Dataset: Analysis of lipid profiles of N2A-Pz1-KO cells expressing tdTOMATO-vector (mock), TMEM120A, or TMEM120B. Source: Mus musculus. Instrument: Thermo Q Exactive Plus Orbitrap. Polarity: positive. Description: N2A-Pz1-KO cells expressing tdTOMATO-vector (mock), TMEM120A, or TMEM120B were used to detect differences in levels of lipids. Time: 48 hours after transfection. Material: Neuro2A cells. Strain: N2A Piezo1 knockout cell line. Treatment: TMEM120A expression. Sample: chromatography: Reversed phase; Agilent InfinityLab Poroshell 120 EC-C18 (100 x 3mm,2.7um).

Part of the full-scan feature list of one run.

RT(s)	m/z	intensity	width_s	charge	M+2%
1099	892.868	9.0e6	13	1	23
1099	897.823	1.4e6	15	1	22
1102	918.883	3.8e6	15	1	27
1111	936.894	1.9e6	12	1	23
1113	962.910	3.0e6	13	-	-
1114	963.913	2.0e6	13	-	-
1115	988.925	1.6e6	13	1	29
1128	894.884	3.6e6	12	1	21
1132	920.899	4.6e6	13	1	24
1132	947.918	1.3e6	15	1	20
1132	925.854	9.5e5	15	1	-
1135	946.915	2.0e6	15	-	-
1144	964.926	1.1e6	12	1	-
1148	990.941	1.7e6	13	1	-
1154	369.351	1.3e6	14	1	-
1165	922.915	1.8e6	12	1	22
1166	948.931	2.2e6	14	1	25
1169	974.946	8.9e5	15	1	33
1196	369.351	9.6e5	15	1	-
